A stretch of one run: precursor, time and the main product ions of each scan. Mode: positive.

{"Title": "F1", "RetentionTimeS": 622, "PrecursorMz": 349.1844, "mass_to_charge": [347.2359, 347.1435, 347.1117, 290.2167, 273.1962, 227.1931, 191.9151, 182.1475, 164.9049, 160.1174, 132.9776], "int": [63, 58, 100, 58, 43, 44, 59, 44, 60, 43, 44]}

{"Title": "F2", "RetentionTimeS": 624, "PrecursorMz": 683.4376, "mass_to_charge": [683.4325, 681.4966, 680.3799, 655.2443, 653.0809, 607.3911, 598.9107, 583.3683, 555.1872, 549.3174, 549.0842, 524.8137, 515.2328, 511.8322, 460.3911, 457.2492, 292.0042, 290.1027, 252.8717, 220.9422, 173.1142, 157.1022], "int": [100, 11, 9, 8, 8, 12, 8, 8, 8, 8, 8, 7, 7, 8, 7, 8, 7, 8, 9, 9, 10, 7]}

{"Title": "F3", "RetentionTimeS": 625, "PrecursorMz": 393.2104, "mass_to_charge": [393.2095, 391.3008, 391.2217, 391.1700, 390.3250, 390.1992, 337.3669, 318.1284, 307.1284, 306.9017, 275.1079, 259.0294, 184.8872, 158.9610], "int": [100, 6, 7, 5, 6, 6, 6, 8, 7, 6, 6, 8, 6, 14]}

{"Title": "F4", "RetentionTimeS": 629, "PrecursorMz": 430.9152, "mass_to_charge": [429.3546, 429.3171, 429.2025, 428.3104, 428.2667, 415.2906, 413.4025, 368.1436, 324.2845, 321.8055, 320.8968, 296.9615, 294.9632, 252.8940, 227.9753, 226.9690, 215.1981, 160.9769, 158.9752, 137.1479, 90.9883, 78.9760], "int": [11, 6, 5, 13, 8, 12, 6, 5, 4, 5, 5, 5, 4, 5, 7, 100, 5, 5, 23, 4, 4, 5]}

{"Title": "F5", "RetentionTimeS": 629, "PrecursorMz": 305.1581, "mass_to_charge": [303.2747, 303.1660, 303.1362, 239.9414, 238.9261, 222.0014, 216.9125, 214.0434, 206.9888, 180.1553, 158.9806], "int": [50, 99, 94, 43, 100, 49, 45, 61, 45, 43, 49]}

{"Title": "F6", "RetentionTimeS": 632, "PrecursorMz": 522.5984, "mass_to_charge": [522.6060, 520.5911, 519.6208, 519.5812, 519.3741, 492.5601, 464.5373, 460.9453, 439.1726, 397.2155, 298.3479, 292.1653, 280.8600, 270.3234, 266.1646, 252.8748, 226.2700, 223.8485, 200.9621, 185.8904, 169.0871, 163.9022], "int": [100, 2, 1, 2, 1, 2, 1, 1, 1, 1, 1, 1, 1, 3, 1, 1, 1, 1, 1, 1, 1, 1]}

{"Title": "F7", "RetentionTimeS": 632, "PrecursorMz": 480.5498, "mass_to_charge": [478.7923, 478.6965, 478.3735, 445.4513, 443.3115, 442.3053, 441.3052, 433.0670, 420.4450, 393.1640, 326.8474, 324.2332, 256.3055, 243.9486, 243.2931, 243.1224, 240.1400, 236.9034, 226.9531, 149.0945, 141.1307, 124.1165], "int": [10, 10, 10, 12, 16, 43, 100, 11, 10, 8, 14, 10, 25, 9, 12, 13, 8, 11, 9, 8, 9, 9]}

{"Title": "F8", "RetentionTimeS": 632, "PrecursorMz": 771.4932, "mass_to_charge": [771.5019, 754.8520, 744.5525, 656.8556, 634.8915, 626.6566, 593.4145, 591.9270, 566.8994, 546.8754, 519.8278, 499.9198, 498.9112, 481.8194, 460.2875, 439.5231, 430.9216, 362.9280, 345.2301, 311.2071, 226.9543, 158.9680], "int": [100, 9, 9, 9, 10, 9, 12, 11, 16, 9, 9, 11, 26, 9, 9, 10, 18, 12, 9, 10, 46, 26]}

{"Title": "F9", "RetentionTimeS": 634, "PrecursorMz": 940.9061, "mass_to_charge": [911.5226, 770.7676, 701.1974, 566.8190, 558.1824, 555.2851, 524.5363, 523.5370, 523.1931, 522.5340, 494.5029, 467.4085, 456.2164, 434.7494, 389.8112, 362.8858, 265.9286, 242.8933, 229.1222, 227.9256, 226.9260, 158.9452], "int": [7, 9, 7, 6, 6, 6, 8, 44, 6, 100, 13, 6, 7, 6, 6, 9, 9, 7, 6, 6, 31, 13]}

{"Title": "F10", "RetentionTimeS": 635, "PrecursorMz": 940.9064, "mass_to_charge": [809.8126, 666.8708, 657.3815, 571.0590, 566.8654, 526.2690, 524.5727, 523.5717, 522.5636, 522.4591, 522.4062, 520.5457, 515.9109, 498.8727, 441.2573, 430.8879, 303.1226, 294.9320, 265.9448, 226.9360, 197.9589, 158.9530], "int": [8, 7, 7, 9, 13, 6, 12, 80, 100, 7, 7, 8, 7, 10, 11, 12, 6, 7, 9, 14, 6, 10]}

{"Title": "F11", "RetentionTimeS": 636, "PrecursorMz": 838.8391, "mass_to_charge": [838.8505, 835.5692, 824.0724, 823.3084, 823.0515, 781.5234, 772.8611, 771.4730, 703.8540, 702.8663, 638.4433, 566.8885, 539.5551, 430.9117, 362.9244, 340.3489, 325.0557, 294.9288, 272.1973, 226.9511, 159.9636, 158.9642], "int": [15, 13, 11, 13, 11, 12, 13, 12, 12, 32, 11, 13, 11, 17, 50, 11, 11, 16, 12, 100, 10, 16]}

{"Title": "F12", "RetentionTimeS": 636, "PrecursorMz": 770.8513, "mass_to_charge": [770.8534, 768.1127, 767.5446, 751.3320, 702.8496, 688.7659, 634.8685, 627.4427, 624.0821, 584.8776, 498.9037, 441.2920, 430.9104, 362.9234, 337.2077, 294.9366, 293.6997, 281.1786, 227.0180, 226.9512, 220.1999, 189.1384], "int": [24, 16, 20, 16, 17, 17, 24, 16, 15, 15, 45, 19, 26, 25, 16, 26, 15, 15, 15, 100, 19, 19]}

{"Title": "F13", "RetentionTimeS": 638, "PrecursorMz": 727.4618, "mass_to_charge": [727.4614, 725.4650, 712.8658, 693.5706, 686.4380, 685.4303, 659.3929, 657.3718, 621.8828, 592.8168, 536.6938, 524.8284, 492.9013, 432.9235, 430.9117, 427.3840, 362.9313, 320.8646, 311.1881, 229.1435, 226.9520, 158.9714], "int": [100, 6, 13, 6, 16, 30, 6, 11, 7, 13, 6, 13, 6, 7, 7, 7, 12, 11, 10, 7, 17, 7]}

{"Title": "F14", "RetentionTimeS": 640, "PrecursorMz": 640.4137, "mass_to_charge": [640.4158, 603.9841, 569.3152, 566.8994, 514.2458, 506.8571, 471.8827, 443.2975, 442.8702, 430.9086, 420.8806, 337.1418, 336.9342, 303.1248, 298.1762, 269.9672, 268.9642, 265.9664, 243.9424, 226.9466, 158.9667, 108.0817], "int": [100, 13, 27, 12, 11, 12, 11, 11, 11, 11, 12, 12, 11, 11, 12, 11, 13, 12, 11, 17, 16, 11]}

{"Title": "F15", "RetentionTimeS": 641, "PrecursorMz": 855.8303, "mass_to_charge": [853.6934, 839.1019, 835.1227, 824.4187, 750.5894, 626.9786, 616.4775, 563.4222, 482.3687, 447.9492, 443.3349, 442.3363, 441.9650, 441.3310, 439.5392, 438.5381, 310.9025, 293.2319, 276.9614, 233.1919, 226.9691, 175.1499], "int": [6, 6, 6, 5, 5, 5, 6, 5, 6, 6, 8, 21, 5, 100, 24, 52, 5, 5, 5, 5, 9, 6]}

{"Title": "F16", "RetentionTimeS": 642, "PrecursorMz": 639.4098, "mass_to_charge": [637.4956, 601.7327, 593.6841, 592.4917, 574.3959, 569.3967, 510.9647, 432.9767, 403.0306, 340.4085, 320.2966, 299.2456, 270.9533, 266.0039, 261.1671, 243.2206, 226.9886, 223.1737, 215.0248, 155.0943, 153.1915, 122.1182], "int": [54, 38, 38, 45, 40, 100, 37, 41, 38, 40, 43, 38, 42, 47, 41, 40, 49, 44, 48, 39, 52, 40]}

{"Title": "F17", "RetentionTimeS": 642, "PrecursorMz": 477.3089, "mass_to_charge": [477.3080, 475.6917, 475.5799, 475.3676, 474.4293, 463.3528, 459.3537, 441.3579, 441.3288, 437.0491, 393.2647, 365.8649, 362.9848, 341.1654, 311.3266, 307.1614, 284.3446, 258.9953, 256.3020, 199.1257, 158.9903, 135.0292], "int": [65, 58, 75, 89, 65, 57, 100, 65, 78, 68, 58, 75, 62, 66, 71, 54, 62, 68, 69, 68, 69, 63]}

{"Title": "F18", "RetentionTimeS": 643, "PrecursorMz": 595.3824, "mass_to_charge": [593.5269, 593.3701, 593.0294, 592.4837, 591.5326, 588.0185, 570.3909, 528.4195, 526.3646, 525.3768, 491.4150, 456.8990, 430.9825, 388.9099, 362.9861, 272.1963, 226.9837, 199.0919, 188.1285, 175.1129, 173.1064, 172.0866], "int": [100, 48, 29, 33, 33, 29, 31, 29, 33, 71, 37, 31, 28, 58, 90, 29, 97, 35, 30, 32, 37, 28]}

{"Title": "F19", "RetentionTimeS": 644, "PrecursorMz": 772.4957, "mass_to_charge": [745.6096, 745.0879, 742.8023, 736.6040, 722.6096, 722.3849, 597.5117, 567.9122, 566.9771, 530.9435, 498.9770, 430.9821, 413.6810, 362.9825, 283.3117, 266.0043, 226.9867, 203.1793, 184.9154, 165.0415, 158.9882, 156.1346], "int": [23, 23, 27, 25, 29, 25, 26, 26, 42, 29, 55, 63, 23, 38, 27, 32, 100, 29, 40, 23, 52, 24]}

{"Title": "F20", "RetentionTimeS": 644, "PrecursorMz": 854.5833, "mass_to_charge": [852.6839, 846.7173, 723.6126, 705.0239, 629.5099, 613.9858, 589.5079, 563.4575, 503.3936, 501.3949, 466.3523, 441.3649, 418.3374, 362.9757, 310.2527, 293.0118, 244.1993, 226.9846, 179.1447, 176.1681, 165.0374, 157.1288], "int": [18, 18, 19, 16, 15, 15, 15, 15, 15, 19, 16, 100, 18, 18, 15, 19, 15, 28, 21, 16, 15, 18]}

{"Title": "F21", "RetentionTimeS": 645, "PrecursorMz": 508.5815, "mass_to_charge": [506.5857, 506.3300, 474.3480, 460.2342, 442.8739, 442.3049, 441.3009, 437.2476, 414.7871, 387.1731, 321.2301, 315.1781, 308.9014, 306.8998, 303.2704, 300.9636, 270.3143, 226.9630, 184.8907, 177.1019, 173.0831, 170.1084], "int": [18, 15, 20, 18, 18, 56, 100, 23, 15, 14, 15, 17, 15, 36, 32, 16, 19, 42, 27, 14, 14, 16]}

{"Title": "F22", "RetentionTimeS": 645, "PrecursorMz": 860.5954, "mass_to_charge": [858.6019, 857.5696, 845.5905, 829.7325, 823.8151, 729.5000, 728.5273, 678.8591, 629.4003, 605.9210, 522.6140, 515.8879, 443.3169, 442.3078, 441.3044, 440.5167, 439.5165, 438.5108, 433.2910, 301.1777, 158.9703, 150.1000], "int": [7, 8, 5, 7, 6, 6, 5, 6, 6, 5, 6, 7, 10, 27, 100, 8, 24, 50, 9, 6, 5, 7]}

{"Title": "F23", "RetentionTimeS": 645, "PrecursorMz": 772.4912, "mass_to_charge": [772.5005, 770.8517, 768.8460, 735.4982, 634.8891, 593.4005, 588.8712, 566.8966, 499.9178, 498.9052, 494.5768, 490.3236, 479.9431, 469.9360, 447.2892, 431.9198, 430.9228, 371.1643, 362.9325, 226.9557, 217.1022, 158.9678], "int": [63, 17, 13, 18, 23, 14, 13, 33, 14, 30, 13, 13, 13, 25, 12, 16, 19, 12, 21, 100, 12, 29]}

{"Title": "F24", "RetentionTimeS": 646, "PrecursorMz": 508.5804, "mass_to_charge": [506.5071, 506.2273, 505.2517, 505.2204, 496.7614, 459.1649, 449.7244, 442.2509, 441.2455, 437.1801, 418.3961, 363.7484, 346.7722, 337.1268, 304.9436, 291.1986, 274.0538, 244.0934, 234.8699, 226.9252, 205.0923, 133.0714], "int": [29, 20, 35, 25, 20, 21, 21, 49, 100, 30, 19, 19, 18, 21, 20, 18, 21, 19, 19, 58, 39, 23]}

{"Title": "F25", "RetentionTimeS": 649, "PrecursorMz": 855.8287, "mass_to_charge": [852.7421, 787.7505, 754.1710, 748.7917, 607.3289, 563.3411, 519.7805, 498.8405, 443.2428, 442.2390, 441.2474, 439.4575, 438.4494, 430.8634, 425.2828, 362.8810, 315.1171, 314.8375, 294.9253, 265.9340, 226.9218, 161.0947], "int": [11, 16, 11, 12, 13, 12, 17, 13, 13, 12, 100, 28, 40, 11, 11, 31, 12, 11, 13, 16, 29, 11]}

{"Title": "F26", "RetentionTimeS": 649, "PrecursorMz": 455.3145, "mass_to_charge": [453.7159, 453.2318, 453.1609, 452.4458, 416.2756, 411.7744, 393.1903, 349.8211, 331.2726, 331.0264, 320.8229, 315.1198, 311.1618, 296.2872, 285.2384, 252.8416, 232.0993, 188.9925, 158.9464, 141.1117, 105.0569, 102.0274], "int": [44, 52, 40, 43, 35, 36, 37, 36, 35, 35, 100, 95, 36, 36, 37, 47, 34, 37, 41, 36, 36, 47]}

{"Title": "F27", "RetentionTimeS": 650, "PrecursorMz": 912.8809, "mass_to_charge": [909.5369, 791.0712, 661.9850, 640.8201, 599.8241, 495.5101, 494.5088, 493.3291, 475.2639, 438.4506, 430.8622, 362.8770, 334.7737, 315.2085, 265.9257, 239.1097, 233.0432, 228.9809, 226.9267, 219.1272, 190.1139, 158.9438], "int": [12, 9, 9, 11, 8, 35, 100, 11, 8, 13, 11, 13, 8, 9, 13, 8, 8, 9, 23, 8, 8, 11]}

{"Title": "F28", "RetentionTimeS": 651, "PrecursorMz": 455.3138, "mass_to_charge": [453.7810, 453.7471, 453.3114, 453.1411, 436.9818, 427.1736, 419.6999, 419.2027, 416.2717, 415.2702, 413.2130, 410.9436, 385.1699, 357.1477, 355.1684, 320.8230, 254.2604, 252.8488, 226.2250, 184.8675, 141.1120, 96.0022], "int": [54, 62, 85, 84, 52, 56, 64, 53, 54, 71, 81, 51, 52, 67, 60, 100, 57, 48, 69, 78, 62, 60]}

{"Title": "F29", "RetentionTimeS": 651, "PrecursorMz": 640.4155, "mass_to_charge": [637.2847, 634.8083, 624.5475, 622.6938, 584.3389, 573.2789, 569.2391, 475.2603, 437.0899, 414.2706, 404.9063, 396.0927, 371.1032, 301.6903, 294.9053, 265.9294, 242.8947, 226.9276, 185.1095, 159.9475, 145.0013, 108.0687], "int": [66, 47, 47, 49, 47, 54, 54, 60, 52, 47, 47, 58, 51, 63, 49, 68, 46, 100, 62, 51, 49, 51]}

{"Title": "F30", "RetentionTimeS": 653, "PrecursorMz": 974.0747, "mass_to_charge": [958.5115, 916.6860, 838.8228, 838.7277, 770.7548, 702.7766, 634.8250, 566.8099, 496.5133, 495.5107, 494.5072, 442.2511, 441.4814, 438.4510, 430.8644, 362.8816, 360.2076, 326.8466, 294.9013, 288.1565, 265.9415, 226.9241], "int": [8, 7, 7, 9, 10, 18, 7, 8, 17, 51, 100, 10, 7, 10, 15, 16, 8, 7, 15, 7, 10, 28]}

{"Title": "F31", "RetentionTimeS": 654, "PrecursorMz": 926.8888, "mass_to_charge": [924.5845, 885.5130, 859.4369, 796.6767, 756.8064, 620.8257, 547.2850, 518.2653, 509.5206, 508.5252, 496.5125, 495.5088, 494.5082, 491.0675, 313.1584, 235.2780, 226.9232, 222.1301, 216.9082, 186.0985, 158.9471, 101.0506], "int": [7, 4, 4, 4, 3, 3, 4, 4, 7, 9, 10, 31, 100, 3, 4, 4, 16, 3, 3, 4, 4, 5]}

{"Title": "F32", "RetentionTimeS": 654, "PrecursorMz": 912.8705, "mass_to_charge": [910.7469, 891.2371, 784.9802, 646.6965, 646.3574, 629.3191, 507.7538, 497.5300, 496.5125, 495.5070, 494.5068, 494.3586, 480.4891, 476.2744, 439.4536, 438.4491, 430.8642, 362.8786, 291.8229, 265.9353, 226.9200, 219.1356], "int": [10, 9, 8, 9, 8, 7, 8, 8, 13, 34, 100, 8, 9, 7, 12, 34, 21, 12, 8, 8, 16, 11]}

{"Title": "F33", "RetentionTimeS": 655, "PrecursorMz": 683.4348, "mass_to_charge": [681.4437, 668.2090, 665.4902, 614.3715, 613.3530, 589.4128, 567.6135, 514.2577, 502.5006, 460.2883, 430.9219, 415.2708, 302.7239, 302.0386, 265.9685, 251.1259, 226.9542, 199.1075, 158.9680, 152.0817, 135.0088, 131.0764], "int": [30, 30, 30, 61, 100, 30, 39, 31, 33, 30, 32, 35, 35, 30, 30, 31, 52, 29, 36, 32, 33, 41]}

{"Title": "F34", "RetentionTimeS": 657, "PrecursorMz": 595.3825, "mass_to_charge": [593.4648, 592.5076, 525.3673, 507.9109, 484.4366, 462.9126, 456.9051, 456.4815, 394.9568, 362.9769, 325.1279, 323.0997, 320.9103, 295.1356, 284.9598, 244.1688, 236.2778, 226.9869, 200.9870, 199.1261, 162.1458, 153.1056], "int": [58, 41, 41, 35, 38, 40, 47, 34, 34, 41, 37, 35, 41, 35, 35, 45, 34, 100, 37, 38, 34, 34]}

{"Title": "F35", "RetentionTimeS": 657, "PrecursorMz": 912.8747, "mass_to_charge": [909.8140, 909.7733, 870.9202, 689.5264, 650.5491, 610.5153, 562.8403, 526.4279, 512.9249, 504.9278, 480.5837, 455.3878, 431.1035, 430.9890, 402.0013, 382.2523, 371.2189, 362.7733, 322.2345, 315.8990, 233.2069, 226.9859], "int": [85, 84, 53, 49, 47, 47, 53, 48, 49, 47, 84, 59, 50, 53, 47, 55, 47, 53, 64, 56, 48, 100]}

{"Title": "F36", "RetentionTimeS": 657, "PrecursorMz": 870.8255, "mass_to_charge": [859.9413, 855.9302, 839.0687, 803.6014, 777.0125, 769.9712, 769.6619, 702.9653, 641.5339, 634.9907, 608.0146, 533.3371, 468.8800, 461.1157, 456.3867, 455.3788, 442.3683, 441.3675, 437.2582, 430.9784, 226.9869, 158.9853], "int": [17, 18, 17, 16, 16, 17, 18, 27, 18, 19, 18, 18, 17, 17, 36, 73, 31, 100, 20, 23, 69, 16]}

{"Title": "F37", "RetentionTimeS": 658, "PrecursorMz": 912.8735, "mass_to_charge": [911.1078, 909.8754, 896.3820, 737.9861, 646.7753, 644.1409, 634.8851, 498.9214, 496.5756, 495.5799, 494.5757, 481.5569, 467.3176, 441.9680, 438.5087, 430.9238, 380.9328, 344.7722, 272.1862, 265.9694, 226.9546, 205.1456], "int": [7, 7, 6, 6, 6, 6, 6, 6, 21, 26, 100, 13, 6, 7, 37, 7, 6, 7, 6, 10, 22, 7]}

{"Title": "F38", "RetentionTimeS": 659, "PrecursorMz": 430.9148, "mass_to_charge": [429.2070, 429.1600, 429.0612, 428.1532, 417.1799, 415.1518, 391.0081, 297.0106, 275.0873, 265.0965, 256.0255, 250.8144, 228.8967, 227.8958, 226.8941, 217.1455, 184.8440, 175.0495, 159.9230, 158.9225, 148.9831, 141.1277], "int": [17, 9, 10, 6, 4, 8, 4, 4, 4, 5, 4, 4, 4, 6, 100, 4, 4, 4, 4, 14, 4, 6]}

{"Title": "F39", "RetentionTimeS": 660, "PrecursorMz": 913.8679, "mass_to_charge": [896.3571, 896.3154, 859.6178, 709.2977, 696.6298, 680.2921, 559.2208, 518.7159, 498.7669, 495.5664, 495.4396, 494.4394, 466.5275, 439.3861, 438.3890, 389.1648, 265.8924, 259.1010, 226.8932, 206.9403, 158.9206, 143.0777], "int": [6, 7, 6, 7, 6, 6, 6, 6, 8, 6, 29, 100, 8, 15, 28, 7, 9, 7, 10, 7, 6, 6]}

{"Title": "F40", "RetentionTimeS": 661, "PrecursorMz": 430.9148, "mass_to_charge": [429.2100, 429.1662, 429.1355, 428.1840, 428.1371, 415.1610, 385.2451, 376.2405, 371.0898, 355.2689, 315.0202, 311.2116, 298.0472, 275.0444, 227.8996, 226.8942, 221.0855, 184.8467, 158.9235, 156.9498, 148.9841, 90.9524], "int": [18, 5, 13, 5, 5, 5, 5, 7, 5, 5, 4, 5, 5, 5, 7, 100, 7, 7, 14, 7, 12, 5]}

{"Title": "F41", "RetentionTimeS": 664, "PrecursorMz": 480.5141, "mass_to_charge": [478.5272, 478.3294, 477.3015, 441.3044, 406.0907, 378.9114, 349.2209, 329.1365, 306.8282, 289.1863, 279.9138, 275.3408, 275.1691, 257.2763, 256.2664, 229.2400, 228.2339, 188.1060, 145.1358, 110.1037, 102.0975, 91.0627], "int": [17, 16, 28, 100, 16, 16, 17, 16, 17, 22, 17, 17, 18, 37, 69, 30, 68, 19, 18, 18, 20, 20]}

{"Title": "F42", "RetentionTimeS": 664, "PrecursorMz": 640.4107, "mass_to_charge": [640.4197, 638.4534, 599.5787, 571.4603, 554.3107, 538.7658, 508.2990, 470.1786, 371.1605, 364.9368, 347.1746, 328.3715, 298.0634, 256.2324, 227.9469, 226.9535, 225.1908, 207.1085, 184.9014, 160.9676, 158.9659, 129.9917], "int": [100, 18, 12, 13, 17, 14, 12, 13, 12, 14, 12, 14, 13, 12, 12, 36, 14, 13, 13, 14, 21, 16]}

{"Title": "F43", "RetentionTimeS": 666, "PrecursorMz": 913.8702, "mass_to_charge": [911.2462, 899.3884, 715.5906, 628.0125, 627.5037, 620.5131, 604.9737, 569.9297, 513.0179, 465.0249, 456.3888, 370.0415, 362.9795, 301.0316, 279.2623, 252.1992, 226.9837, 221.1887, 200.1380, 185.1428, 179.1446, 158.9872], "int": [53, 54, 57, 50, 54, 52, 50, 53, 50, 53, 54, 60, 65, 50, 50, 60, 85, 55, 53, 56, 54, 100]}

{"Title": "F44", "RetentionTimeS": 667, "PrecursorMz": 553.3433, "mass_to_charge": [553.3384, 551.7181, 551.4402, 550.7057, 550.4280, 549.2706, 538.3937, 520.6613, 499.3534, 498.3578, 497.3536, 465.3303, 441.2818, 431.1772, 367.8323, 325.0869, 301.0976, 281.9701, 273.1333, 228.2693, 226.9795, 173.1040], "int": [4, 5, 45, 5, 5, 4, 3, 4, 11, 42, 100, 4, 12, 4, 4, 4, 4, 3, 4, 3, 4, 3]}

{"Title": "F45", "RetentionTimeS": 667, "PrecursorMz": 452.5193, "mass_to_charge": [450.3691, 450.3058, 450.2676, 449.2420, 419.3154, 406.3182, 403.9905, 319.2646, 315.1277, 305.1903, 267.1923, 171.0335, 149.0444], "int": [39, 100, 38, 44, 48, 42, 44, 40, 46, 49, 62, 40, 49]}

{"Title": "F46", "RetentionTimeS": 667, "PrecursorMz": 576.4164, "mass_to_charge": [574.5192, 573.9337, 522.4374, 521.4324, 520.4348, 476.3758, 475.3678, 442.3667, 439.1893, 437.3199, 430.9829, 419.2959, 364.2283, 363.2251, 308.1602, 307.1860, 307.1526, 266.0050, 251.0831, 243.1276, 226.9831, 109.1162], "int": [18, 11, 13, 30, 100, 32, 78, 13, 10, 12, 13, 25, 29, 60, 9, 11, 55, 16, 20, 10, 14, 10]}

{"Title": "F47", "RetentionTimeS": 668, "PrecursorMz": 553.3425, "mass_to_charge": [551.3645, 550.5940, 499.2971, 498.2919, 497.2889, 442.2272, 441.2219], "int": [13, 2, 7, 29, 100, 2, 4]}

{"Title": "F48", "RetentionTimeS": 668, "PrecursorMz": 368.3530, "mass_to_charge": [368.3580, 366.2671, 327.9500, 327.3566, 326.9632, 326.3472, 325.3314, 313.3391, 309.3435, 308.3375, 308.2864, 301.2126, 299.3089, 285.3378, 283.3258, 282.3191, 279.8142, 270.0006, 252.8849, 227.1035, 129.0722, 123.1254], "int": [100, 7, 6, 11, 6, 41, 5, 8, 6, 11, 8, 6, 7, 6, 10, 55, 7, 5, 8, 6, 5, 6]}

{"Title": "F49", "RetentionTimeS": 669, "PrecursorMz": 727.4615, "mass_to_charge": [727.4721, 725.5109, 725.4119, 724.9890, 724.9227, 723.5141, 708.9835, 687.4590, 686.4480, 685.4484, 627.5849, 597.4126, 529.0035, 524.8360, 517.3542, 362.9284, 252.8797, 244.1682, 226.9573, 215.8140, 184.8881, 132.9906], "int": [100, 9, 11, 8, 9, 8, 9, 9, 11, 12, 9, 8, 8, 8, 9, 8, 12, 8, 17, 9, 8, 8]}

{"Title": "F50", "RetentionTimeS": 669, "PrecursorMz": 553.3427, "mass_to_charge": [551.7081, 551.4816, 551.2164, 550.4827, 550.4321, 516.3708, 508.4327, 506.2068, 505.1966, 500.1662, 499.1642, 498.1545, 497.1534, 494.2847, 465.4056, 441.1072, 383.2365, 282.2454, 265.8947, 254.2276, 208.9989, 111.0136], "int": [6, 9, 100, 8, 7, 6, 6, 10, 9, 6, 7, 40, 92, 6, 6, 6, 11, 8, 8, 7, 6, 6]}

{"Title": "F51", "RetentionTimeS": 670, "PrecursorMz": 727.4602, "mass_to_charge": [725.2951, 725.2475, 712.8988, 695.8768, 687.2505, 685.2630, 604.2360, 589.7177, 583.2407, 524.7318, 518.2126, 512.2032, 490.1919, 453.1773, 390.7542, 348.7070, 320.7860, 296.1038, 250.0786, 226.8961, 158.9227, 57.9879], "int": [35, 51, 48, 36, 35, 100, 35, 37, 35, 37, 38, 42, 35, 47, 33, 40, 43, 35, 34, 37, 33, 37]}

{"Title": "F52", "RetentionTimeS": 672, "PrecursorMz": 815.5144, "mass_to_charge": [812.3260, 812.0916, 797.5811, 797.2679, 711.3156, 678.2302, 656.7454, 611.7575, 605.2826, 569.7328, 538.1865, 450.1951, 439.6928, 362.8351, 289.0982, 272.1093, 257.0304, 243.0928, 230.0897, 226.8934, 181.0269, 141.0502], "int": [56, 100, 58, 60, 51, 49, 47, 47, 45, 50, 49, 48, 48, 55, 55, 58, 48, 55, 48, 75, 48, 45]}

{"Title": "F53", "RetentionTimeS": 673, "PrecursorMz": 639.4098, "mass_to_charge": [621.6076, 593.3536, 570.2440, 569.2504, 472.1923, 432.8575, 413.2026, 370.0717, 367.2365, 364.8909, 300.9399, 296.1602, 283.2283, 265.9302, 226.9164, 202.0763, 191.0120, 173.1146, 169.0642, 158.9486, 156.0526, 129.9762], "int": [71, 51, 69, 100, 52, 53, 63, 68, 53, 51, 48, 47, 60, 66, 97, 47, 51, 48, 52, 58, 49, 61]}

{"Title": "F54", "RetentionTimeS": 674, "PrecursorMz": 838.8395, "mass_to_charge": [838.8509, 835.4340, 829.7485, 823.8254, 823.3314, 823.0488, 809.0568, 772.4874, 771.5018, 770.8654, 745.2855, 703.8566, 702.8748, 566.8965, 498.9005, 431.9258, 430.9211, 362.9328, 298.8641, 294.9462, 226.9543, 158.9649], "int": [26, 14, 12, 14, 12, 12, 12, 19, 26, 28, 12, 20, 69, 25, 14, 12, 51, 55, 12, 14, 100, 26]}

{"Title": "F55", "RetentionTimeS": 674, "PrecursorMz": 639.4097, "mass_to_charge": [639.4174, 637.4733, 637.4073, 607.4105, 589.1119, 573.3499, 556.4487, 437.2227, 420.8816, 409.2084, 402.2729, 369.0885, 333.9523, 332.9238, 314.9645, 283.3216, 283.2693, 236.1380, 224.1255, 197.1181, 194.0646, 142.0637], "int": [100, 11, 11, 8, 8, 8, 9, 9, 8, 9, 9, 8, 8, 8, 15, 8, 9, 8, 9, 8, 9, 9]}

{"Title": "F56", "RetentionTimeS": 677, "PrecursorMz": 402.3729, "mass_to_charge": [400.2703, 400.2251, 399.3097, 399.2052, 398.3791, 383.2903, 325.2881, 283.2670, 267.9799, 265.9650, 264.9454, 231.0888, 227.2083, 199.9705, 150.0952, 133.0663, 129.9895, 122.1056, 120.0943, 105.0691, 103.0571, 99.0815], "int": [31, 64, 54, 25, 29, 29, 32, 40, 30, 68, 31, 45, 26, 25, 52, 27, 100, 39, 56, 43, 26, 30]}

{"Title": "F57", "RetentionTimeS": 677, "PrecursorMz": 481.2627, "mass_to_charge": [479.2679, 478.5404, 478.2860, 464.5226, 464.4608, 442.3063, 441.3908, 441.3050, 439.2859, 398.1606, 395.1283, 386.9696, 379.2061, 373.2072, 344.3177, 333.2222, 271.0840, 256.2692, 254.2896, 243.1631, 228.2295, 224.1765], "int": [37, 28, 27, 27, 25, 64, 23, 100, 29, 24, 23, 23, 37, 33, 24, 28, 35, 54, 26, 37, 39, 32]}

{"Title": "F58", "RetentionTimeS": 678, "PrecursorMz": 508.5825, "mass_to_charge": [506.5579, 505.3426, 493.4803, 488.4485, 471.3752, 470.3519, 469.3716, 460.2328, 442.3035, 441.3139, 440.2210, 438.2605, 424.1923, 362.9324, 317.1236, 269.3142, 256.3047, 232.1400, 170.9715, 139.0767, 129.9941, 123.1099], "int": [41, 59, 57, 42, 39, 39, 90, 39, 44, 100, 57, 44, 39, 39, 40, 42, 64, 57, 41, 43, 43, 47]}

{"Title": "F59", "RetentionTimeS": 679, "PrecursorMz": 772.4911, "mass_to_charge": [772.5012, 770.8653, 762.7152, 756.5276, 743.9947, 702.8727, 634.8779, 566.8918, 564.3560, 499.9134, 498.9054, 431.9285, 430.9180, 367.2372, 362.9318, 311.8752, 301.1762, 294.9519, 226.9558, 195.1201, 164.9259, 158.9684], "int": [100, 15, 18, 17, 13, 19, 13, 33, 14, 15, 56, 16, 37, 14, 26, 15, 18, 25, 74, 13, 13, 13]}

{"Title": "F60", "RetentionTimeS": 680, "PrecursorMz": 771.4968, "mass_to_charge": [769.5815, 769.3697, 768.4204, 750.4216, 733.6056, 686.3536, 635.8075, 634.8014, 605.8443, 591.8188, 566.8237, 519.7719, 498.8384, 480.2710, 469.8724, 430.8610, 414.4767, 363.8839, 362.8857, 226.9244, 158.9456, 134.0718], "int": [10, 12, 11, 11, 11, 11, 12, 23, 13, 13, 35, 10, 23, 10, 12, 38, 12, 10, 31, 100, 17, 11]}

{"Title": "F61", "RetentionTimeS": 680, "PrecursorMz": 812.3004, "mass_to_charge": [810.4664, 809.4484, 797.9321, 793.4467, 771.2216, 657.8647, 628.3076, 606.3049, 594.1013, 555.3001, 537.8466, 503.8029, 494.4970, 336.8855, 331.1497, 328.6627, 265.9306, 243.9160, 237.1290, 226.9247, 178.0911, 175.1171], "int": [54, 41, 31, 30, 30, 33, 30, 29, 32, 32, 34, 31, 42, 37, 30, 30, 46, 34, 33, 100, 32, 35]}

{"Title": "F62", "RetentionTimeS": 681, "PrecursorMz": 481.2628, "mass_to_charge": [479.1482, 478.4084, 478.2013, 463.3305, 462.4356, 442.2293, 441.2438, 438.4155, 414.3185, 411.1205, 395.0923, 293.1406, 284.2578, 261.1011, 256.2723, 244.9301, 236.9573, 228.2016, 226.2277, 217.0992, 213.0831, 175.9331], "int": [40, 26, 27, 23, 23, 26, 100, 34, 26, 23, 32, 23, 28, 23, 27, 34, 27, 32, 23, 26, 23, 28]}

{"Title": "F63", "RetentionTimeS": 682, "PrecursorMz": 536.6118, "mass_to_charge": [534.5405, 533.5918, 533.2954, 533.1368, 517.4421, 505.6985, 495.7854, 494.5292, 494.4659, 488.2808, 469.2722, 409.1094, 401.8891, 388.2336, 285.3056, 284.9292, 266.9444, 265.9332, 261.1140, 232.0659, 226.9251, 193.1719], "int": [43, 28, 49, 37, 31, 35, 37, 36, 57, 29, 45, 31, 34, 31, 28, 33, 34, 65, 29, 43, 100, 28]}

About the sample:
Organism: Cyanobacteria
Instrument: maXis
Preparation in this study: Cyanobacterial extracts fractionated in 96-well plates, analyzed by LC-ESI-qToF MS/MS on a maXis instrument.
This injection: method: LC-ESI-qToF MS/MS, maXis
Study: Cyanobacteria
